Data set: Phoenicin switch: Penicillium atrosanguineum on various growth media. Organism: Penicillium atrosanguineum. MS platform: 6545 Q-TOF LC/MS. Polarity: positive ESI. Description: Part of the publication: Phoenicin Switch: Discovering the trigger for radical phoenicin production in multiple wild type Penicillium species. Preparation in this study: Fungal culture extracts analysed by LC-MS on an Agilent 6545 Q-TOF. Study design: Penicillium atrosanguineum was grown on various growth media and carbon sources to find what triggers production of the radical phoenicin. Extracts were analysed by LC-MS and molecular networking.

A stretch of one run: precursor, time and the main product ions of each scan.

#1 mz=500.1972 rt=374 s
84.9592 Th / 18; 168.0820 Th / 7; 173.0702 Th / 4; 184.0806 Th / 4; 185.1071 Th / 100; 213.1028 Th / 65; 228.0783 Th / 11; 240.0770 Th / 5; 256.0937 Th / 53; 259.0965 Th / 8; 269.0820 Th / 8; 287.0935 Th / 17; 313.0742 Th / 19; 331.0854 Th / 4; 359.0783 Th / 13

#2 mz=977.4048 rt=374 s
500.2037 Th / 100; 501.2060 Th / 11; 977.4146 Th / 52

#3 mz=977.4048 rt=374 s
256.0943 Th / 36; 456.2148 Th / 52; 500.2035 Th / 100; 501.2050 Th / 14

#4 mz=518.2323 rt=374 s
213.1025 Th / 29; 440.1715 Th / 100; 500.2287 Th / 15; 518.2385 Th / 8

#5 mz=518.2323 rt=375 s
185.1078 Th / 100; 213.1027 Th / 75; 228.0761 Th / 11

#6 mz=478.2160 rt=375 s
93.0697 Th / 5; 159.1162 Th / 13; 173.1318 Th / 5; 183.1168 Th / 4; 197.1074 Th / 6; 198.1098 Th / 6; 199.1114 Th / 26; 201.1272 Th / 31; 227.1062 Th / 55; 234.1123 Th / 100; 245.1167 Th / 46; 376.1907 Th / 12; 416.1792 Th / 8; 416.2211 Th / 17; 434.2313 Th / 12; 442.1998 Th / 8; 460.2109 Th / 30; 461.1725 Th / 5; 478.2216 Th / 19

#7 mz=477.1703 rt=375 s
191.0814 Th / 6; 197.1070 Th / 86; 200.0938 Th / 14; 201.1284 Th / 7; 213.1021 Th / 13; 225.1020 Th / 29; 227.1071 Th / 15; 234.1127 Th / 20; 241.0982 Th / 7; 245.1161 Th / 7; 269.1280 Th / 20; 270.0999 Th / 6; 287.1039 Th / 6; 330.1242 Th / 14; 371.1511 Th / 8; 397.1659 Th / 21; 415.1756 Th / 56; 441.1540 Th / 5; 459.1661 Th / 16; 460.1731 Th / 38; 460.2098 Th / 8; 477.1750 Th / 100

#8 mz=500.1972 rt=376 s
256.0944 Th / 13; 377.0896 Th / 3; 418.1160 Th / 2; 440.1693 Th / 2; 456.2137 Th / 35; 500.2045 Th / 100

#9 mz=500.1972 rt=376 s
213.1018 Th / 6; 256.0949 Th / 100; 331.0865 Th / 4; 359.0796 Th / 12; 377.0898 Th / 5; 456.2138 Th / 46; 500.2031 Th / 27

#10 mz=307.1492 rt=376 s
175.0387 Th / 10; 187.0383 Th / 5; 271.1331 Th / 14; 289.1441 Th / 100

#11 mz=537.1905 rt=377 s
174.0543 Th / 6; 197.1059 Th / 10; 213.1011 Th / 9; 225.1020 Th / 15; 234.0754 Th / 100; 242.1275 Th / 51; 286.1169 Th / 10; 397.1638 Th / 5; 475.1961 Th / 86; 519.1881 Th / 8; 520.1921 Th / 8

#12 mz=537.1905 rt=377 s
43.0176 Th / 6; 174.0548 Th / 68; 192.0652 Th / 17; 197.1076 Th / 33; 213.1015 Th / 21; 225.1016 Th / 14; 234.0758 Th / 100; 242.1279 Th / 22; 287.1020 Th / 5

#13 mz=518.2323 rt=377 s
213.1015 Th / 40; 228.0790 Th / 4; 440.1711 Th / 100; 500.2286 Th / 19; 518.2372 Th / 14

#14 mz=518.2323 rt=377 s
168.0810 Th / 7; 185.1073 Th / 100; 213.1027 Th / 77; 228.0763 Th / 11; 240.0769 Th / 4

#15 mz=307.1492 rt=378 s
175.0398 Th / 15; 187.0393 Th / 5; 189.0540 Th / 5; 271.1316 Th / 13; 289.1434 Th / 100

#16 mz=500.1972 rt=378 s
213.1032 Th / 11; 256.0938 Th / 100; 331.0845 Th / 15; 337.1259 Th / 7; 359.0802 Th / 28; 377.0931 Th / 5; 456.2142 Th / 68; 500.2030 Th / 56

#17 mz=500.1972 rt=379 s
84.9592 Th / 24; 123.0797 Th / 6; 158.1081 Th / 10; 166.0743 Th / 4; 173.1290 Th / 5; 175.9784 Th / 9; 177.0437 Th / 4; 185.1073 Th / 18; 213.1000 Th / 14; 228.0800 Th / 10; 248.9718 Th / 10; 256.0944 Th / 100; 259.0295 Th / 5; 259.0966 Th / 10; 269.0862 Th / 12; 285.0797 Th / 8; 287.0939 Th / 34; 313.0738 Th / 44; 331.0866 Th / 9; 359.0818 Th / 21; 431.1524 Th / 4; 467.1537 Th / 5

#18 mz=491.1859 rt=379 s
213.1019 Th / 17; 241.0613 Th / 5; 257.1280 Th / 25; 285.1232 Th / 81; 427.1752 Th / 30; 455.1714 Th / 100; 473.1816 Th / 23

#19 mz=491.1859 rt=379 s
144.0798 Th / 4; 167.0602 Th / 10; 171.0562 Th / 4; 183.0914 Th / 100; 185.0705 Th / 11; 185.1072 Th / 38; 197.1073 Th / 28; 213.1024 Th / 17; 225.1025 Th / 48; 241.0595 Th / 8; 257.1279 Th / 94; 274.1335 Th / 4; 284.1171 Th / 12; 285.1238 Th / 6; 427.1750 Th / 16

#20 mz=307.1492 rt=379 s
175.0388 Th / 12; 187.0395 Th / 4; 271.1323 Th / 12; 289.1436 Th / 100

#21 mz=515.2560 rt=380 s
117.0700 Th / 13; 164.0781 Th / 3; 169.0368 Th / 4; 172.0756 Th / 11; 185.0261 Th / 4; 188.0678 Th / 3; 198.0507 Th / 4; 206.1227 Th / 8; 249.1227 Th / 3; 259.0605 Th / 6; 263.1061 Th / 5; 272.0839 Th / 4; 285.0739 Th / 5; 307.1266 Th / 6; 331.1677 Th / 6; 340.1936 Th / 5; 385.1428 Th / 5; 405.1961 Th / 5; 415.2059 Th / 4; 483.1594 Th / 10; 487.2673 Th / 22; 515.2604 Th / 100

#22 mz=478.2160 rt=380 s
137.0582 Th / 6; 159.1180 Th / 21; 171.1160 Th / 9; 173.1336 Th / 7; 185.0956 Th / 10; 199.1113 Th / 29; 201.1273 Th / 45; 203.1074 Th / 7; 216.1017 Th / 7; 217.1223 Th / 6; 226.1055 Th / 9; 227.1058 Th / 58; 234.1131 Th / 99; 245.1164 Th / 100; 376.1897 Th / 13; 416.1790 Th / 12; 416.2211 Th / 17; 434.2319 Th / 16; 442.1545 Th / 7; 442.2017 Th / 8; 460.2098 Th / 36; 478.2206 Th / 36

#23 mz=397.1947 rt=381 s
229.0865 Th / 8; 257.0819 Th / 10; 285.0758 Th / 100; 286.0821 Th / 7; 299.0897 Th / 13

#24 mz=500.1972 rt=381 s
234.1057 Th / 1; 256.0945 Th / 12; 359.0786 Th / 1; 372.1032 Th / 3; 377.0920 Th / 11; 394.1274 Th / 1; 418.1167 Th / 15; 440.1691 Th / 3; 456.2134 Th / 31; 500.2029 Th / 100

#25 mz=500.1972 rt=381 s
213.1041 Th / 5; 256.0938 Th / 100; 331.0829 Th / 12; 359.0785 Th / 29; 377.0930 Th / 6; 456.2113 Th / 39; 500.2037 Th / 42

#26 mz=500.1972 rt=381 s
44.0508 Th / 9; 84.9607 Th / 34; 93.0693 Th / 19; 107.0843 Th / 12; 109.1037 Th / 9; 142.0795 Th / 16; 150.0392 Th / 16; 164.0781 Th / 10; 165.0713 Th / 11; 185.1046 Th / 12; 192.0606 Th / 15; 195.0909 Th / 8; 199.1100 Th / 24; 203.9702 Th / 16; 238.0805 Th / 12; 248.9717 Th / 27; 256.0938 Th / 75; 287.0965 Th / 46; 313.0742 Th / 100; 331.0858 Th / 14; 338.1090 Th / 9; 359.0778 Th / 36

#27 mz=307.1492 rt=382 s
175.0397 Th / 12; 187.0386 Th / 4; 189.0552 Th / 5; 271.1329 Th / 10; 289.1436 Th / 100

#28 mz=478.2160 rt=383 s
159.1166 Th / 14; 183.1181 Th / 5; 199.1113 Th / 16; 201.1272 Th / 26; 227.1070 Th / 43; 234.1131 Th / 100; 245.1165 Th / 54; 246.1222 Th / 4; 376.1898 Th / 12; 416.2227 Th / 13; 434.2280 Th / 6; 442.2012 Th / 6; 460.2120 Th / 18; 478.2216 Th / 12

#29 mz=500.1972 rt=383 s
256.0953 Th / 15; 299.1201 Th / 1; 359.0800 Th / 2; 377.0904 Th / 6; 418.1178 Th / 4; 456.2138 Th / 27; 500.2031 Th / 100

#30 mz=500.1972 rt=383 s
256.0938 Th / 100; 331.0842 Th / 7; 359.0780 Th / 8; 456.2132 Th / 27; 500.2038 Th / 31

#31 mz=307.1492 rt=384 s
175.0387 Th / 15; 189.0544 Th / 5; 271.1326 Th / 15; 289.1433 Th / 100

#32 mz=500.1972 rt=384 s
256.0940 Th / 13; 377.0918 Th / 4; 418.1147 Th / 4; 456.2128 Th / 26; 457.2177 Th / 3; 500.2038 Th / 100

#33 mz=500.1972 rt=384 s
256.0946 Th / 100; 359.0809 Th / 11; 377.0878 Th / 5; 456.2140 Th / 29; 500.2036 Th / 28

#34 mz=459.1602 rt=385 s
58.0649 Th / 8; 185.1074 Th / 11; 213.1026 Th / 75; 229.0608 Th / 9; 241.0607 Th / 11; 243.1131 Th / 59; 271.1083 Th / 100; 369.1709 Th / 27; 397.1661 Th / 25; 441.1549 Th / 5; 459.1666 Th / 22

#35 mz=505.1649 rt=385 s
173.0708 Th / 16; 183.0920 Th / 100; 197.0708 Th / 9; 199.0870 Th / 28; 211.0861 Th / 9; 227.0804 Th / 10; 233.0924 Th / 48; 256.0844 Th / 28; 273.0879 Th / 6; 355.1548 Th / 7; 383.1508 Th / 11; 409.1290 Th / 6; 488.1680 Th / 5

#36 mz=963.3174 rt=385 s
213.1028 Th / 49; 229.0609 Th / 17; 241.0607 Th / 5; 243.1129 Th / 9; 271.1083 Th / 53; 369.1707 Th / 6; 397.1662 Th / 29; 441.1564 Th / 10; 459.1673 Th / 100; 460.1687 Th / 5

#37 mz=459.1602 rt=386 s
58.0649 Th / 8; 183.0917 Th / 5; 185.1073 Th / 12; 213.1028 Th / 81; 229.0607 Th / 11; 241.0605 Th / 12; 243.1131 Th / 60; 271.1082 Th / 100; 369.1707 Th / 27; 397.1660 Th / 29; 441.1551 Th / 6; 459.1661 Th / 24

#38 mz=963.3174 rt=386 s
213.1025 Th / 44; 229.0608 Th / 18; 241.0600 Th / 5; 243.1126 Th / 9; 271.1080 Th / 51; 369.1705 Th / 7; 397.1660 Th / 31; 441.1554 Th / 10; 459.1667 Th / 100; 460.1685 Th / 4

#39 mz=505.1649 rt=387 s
173.0707 Th / 20; 183.0921 Th / 100; 186.0784 Th / 5; 197.0705 Th / 14; 199.0867 Th / 35; 211.0857 Th / 8; 227.0813 Th / 8; 233.0923 Th / 54; 256.0842 Th / 30; 273.0872 Th / 6; 355.1546 Th / 7; 383.1499 Th / 9; 409.1290 Th / 6; 488.1670 Th / 5

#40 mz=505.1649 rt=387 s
173.0706 Th / 8; 183.0918 Th / 47; 199.0856 Th / 8; 211.0864 Th / 20; 227.0806 Th / 5; 233.0922 Th / 91; 256.0842 Th / 10; 273.0862 Th / 8; 383.1504 Th / 46; 409.1290 Th / 6; 443.1712 Th / 49; 487.1600 Th / 17; 488.1694 Th / 100; 505.1719 Th / 72

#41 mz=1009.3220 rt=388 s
233.0919 Th / 14; 383.1499 Th / 9; 443.1711 Th / 24; 487.1591 Th / 11; 488.1682 Th / 27; 505.1716 Th / 100

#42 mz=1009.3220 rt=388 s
173.0708 Th / 16; 183.0918 Th / 100; 186.0783 Th / 5; 197.0709 Th / 14; 199.0862 Th / 27; 211.0858 Th / 29; 227.0807 Th / 7; 233.0920 Th / 95; 256.0836 Th / 30; 273.0876 Th / 7; 383.1491 Th / 30; 384.1553 Th / 4; 409.1303 Th / 6; 443.1711 Th / 10; 487.1590 Th / 5; 488.1691 Th / 32; 505.1713 Th / 13

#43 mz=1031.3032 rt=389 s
255.0737 Th / 100; 265.0718 Th / 6; 278.0642 Th / 6; 295.0685 Th / 21; 325.0782 Th / 47; 383.1488 Th / 4; 405.1299 Th / 5; 465.1533 Th / 51; 483.1621 Th / 17; 509.1427 Th / 57; 510.1459 Th / 7; 527.1531 Th / 72; 528.1556 Th / 5

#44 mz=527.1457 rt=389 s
211.0494 Th / 6; 255.0738 Th / 74; 295.0685 Th / 18; 325.0803 Th / 37; 418.0985 Th / 11; 449.1192 Th / 4; 465.1533 Th / 66; 483.1622 Th / 35; 509.1424 Th / 100; 509.1973 Th / 4; 510.1416 Th / 25

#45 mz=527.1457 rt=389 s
183.0909 Th / 9; 195.0515 Th / 6; 197.0686 Th / 14; 255.0735 Th / 100; 269.0482 Th / 4; 295.0685 Th / 28; 325.0791 Th / 18; 369.1310 Th / 5; 437.1578 Th / 4; 441.1274 Th / 4; 465.1523 Th / 24; 483.1624 Th / 24; 509.1394 Th / 17; 509.2053 Th / 4

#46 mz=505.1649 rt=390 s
173.0709 Th / 19; 183.0919 Th / 100; 197.0707 Th / 12; 199.0871 Th / 32; 211.0859 Th / 7; 227.0812 Th / 8; 233.0921 Th / 47; 256.0840 Th / 22; 273.0865 Th / 7; 355.1542 Th / 6; 383.1501 Th / 8; 409.1284 Th / 6; 488.1659 Th / 4

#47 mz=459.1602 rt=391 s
58.0649 Th / 8; 185.1076 Th / 11; 213.1025 Th / 68; 229.0613 Th / 9; 241.0617 Th / 12; 243.1129 Th / 49; 271.1082 Th / 100; 369.1705 Th / 25; 397.1659 Th / 24; 441.1546 Th / 5; 459.1669 Th / 20

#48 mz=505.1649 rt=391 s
173.0707 Th / 7; 183.0917 Th / 44; 199.0866 Th / 9; 211.0871 Th / 22; 233.0923 Th / 92; 256.0844 Th / 11; 273.0864 Th / 10; 355.1541 Th / 5; 383.1500 Th / 39; 425.1606 Th / 5; 427.1398 Th / 4; 443.1716 Th / 56; 487.1606 Th / 17; 488.1695 Th / 100; 505.1719 Th / 77

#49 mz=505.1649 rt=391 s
173.0707 Th / 23; 183.0920 Th / 100; 186.0785 Th / 6; 197.0713 Th / 13; 199.0868 Th / 38; 211.0862 Th / 6; 227.0815 Th / 8; 233.0922 Th / 57; 256.0843 Th / 23; 273.0875 Th / 9; 355.1544 Th / 6; 383.1507 Th / 12; 409.1277 Th / 5; 488.1692 Th / 4

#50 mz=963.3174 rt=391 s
213.1022 Th / 42; 229.0606 Th / 16; 243.1121 Th / 9; 271.1078 Th / 44; 369.1696 Th / 10; 397.1660 Th / 25; 441.1547 Th / 8; 459.1668 Th / 100; 460.1696 Th / 5

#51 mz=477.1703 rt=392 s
172.0991 Th / 6; 173.0701 Th / 5; 197.0704 Th / 30; 200.0941 Th / 13; 213.1022 Th / 100; 369.1700 Th / 11; 395.1492 Th / 5; 397.1646 Th / 9; 413.1589 Th / 20; 423.1443 Th / 6; 441.1551 Th / 30

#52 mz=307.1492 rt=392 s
175.0398 Th / 20; 187.0391 Th / 8; 201.0551 Th / 4; 271.1313 Th / 22; 289.1424 Th / 100

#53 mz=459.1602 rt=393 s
200.0955 Th / 1; 213.1017 Th / 12; 229.0592 Th / 6; 241.0598 Th / 2; 243.1120 Th / 2; 259.0724 Th / 1; 271.1070 Th / 11; 369.1713 Th / 1; 397.1650 Th / 7; 413.1594 Th / 1; 441.1547 Th / 22; 442.1617 Th / 4; 459.1664 Th / 100

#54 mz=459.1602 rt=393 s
58.0646 Th / 12; 183.0914 Th / 5; 185.1075 Th / 11; 197.0701 Th / 11; 200.0939 Th / 5; 213.1023 Th / 100; 229.0594 Th / 10; 241.0593 Th / 12; 243.1129 Th / 45; 259.0720 Th / 4; 271.1075 Th / 83; 369.1703 Th / 25; 397.1641 Th / 24; 413.1618 Th / 10; 441.1558 Th / 8; 459.1661 Th / 25

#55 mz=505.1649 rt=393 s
173.0704 Th / 7; 183.0913 Th / 57; 197.0680 Th / 7; 199.0857 Th / 9; 211.0867 Th / 18; 233.0915 Th / 100; 256.0843 Th / 15; 273.0886 Th / 12; 355.1558 Th / 5; 383.1498 Th / 47; 409.1278 Th / 9; 427.1390 Th / 5; 443.1710 Th / 44; 487.1611 Th / 16; 488.1683 Th / 85; 505.1715 Th / 81

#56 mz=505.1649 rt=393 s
173.0706 Th / 28; 183.0915 Th / 100; 186.0779 Th / 5; 197.0704 Th / 21; 199.0869 Th / 36; 211.0863 Th / 12; 227.0798 Th / 7; 233.0917 Th / 72; 256.0839 Th / 27; 273.0866 Th / 12; 312.1122 Th / 5; 355.1534 Th / 6; 383.1487 Th / 12; 409.1292 Th / 7

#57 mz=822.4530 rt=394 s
60.0439 Th / 46; 183.0909 Th / 6; 233.0916 Th / 4; 282.2791 Th / 20; 300.2898 Th / 25; 318.3001 Th / 100; 319.3018 Th / 5

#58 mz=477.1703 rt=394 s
213.1026 Th / 20; 413.1604 Th / 4; 441.1560 Th / 100; 442.1629 Th / 27; 459.1655 Th / 5

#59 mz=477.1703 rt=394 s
172.0992 Th / 5; 183.0914 Th / 5; 185.1076 Th / 4; 197.0707 Th / 31; 197.1078 Th / 4; 200.0943 Th / 13; 213.1027 Th / 100; 241.0603 Th / 7; 369.1698 Th / 12; 395.1498 Th / 5; 397.1646 Th / 9; 413.1599 Th / 21; 423.1438 Th / 6; 441.1553 Th / 30

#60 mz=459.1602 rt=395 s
58.0652 Th / 14; 172.0988 Th / 6; 183.0901 Th / 7; 185.1080 Th / 17; 197.0707 Th / 19; 197.1080 Th / 6; 200.0942 Th / 10; 201.1010 Th / 6; 213.1018 Th / 100; 227.1152 Th / 7; 229.0583 Th / 12; 241.0596 Th / 19; 243.1125 Th / 52; 259.0724 Th / 7; 271.1073 Th / 88; 369.1686 Th / 29; 374.1123 Th / 4; 395.1466 Th / 5; 397.1655 Th / 28; 413.1605 Th / 16; 441.1541 Th / 18; 459.1650 Th / 28

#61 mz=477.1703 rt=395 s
197.0702 Th / 5; 213.1018 Th / 18; 397.1651 Th / 4; 413.1602 Th / 5; 441.1557 Th / 100; 442.1632 Th / 26

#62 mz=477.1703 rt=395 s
172.0988 Th / 5; 173.0708 Th / 4; 183.0917 Th / 4; 197.0709 Th / 28; 200.0944 Th / 13; 213.1023 Th / 100; 241.0602 Th / 5; 369.1701 Th / 11; 395.1505 Th / 5; 397.1651 Th / 10; 413.1607 Th / 19; 423.1441 Th / 5; 441.1546 Th / 24

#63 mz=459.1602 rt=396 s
58.0648 Th / 7; 171.0931 Th / 6; 173.0674 Th / 4; 183.0939 Th / 7; 197.0702 Th / 22; 197.1069 Th / 6; 200.0942 Th / 10; 213.1022 Th / 100; 229.0573 Th / 8; 241.0589 Th / 9; 243.1131 Th / 33; 259.0736 Th / 5; 271.1068 Th / 75; 356.0994 Th / 4; 369.1689 Th / 26; 397.1638 Th / 18; 413.1591 Th / 14; 441.1552 Th / 21; 459.1638 Th / 10
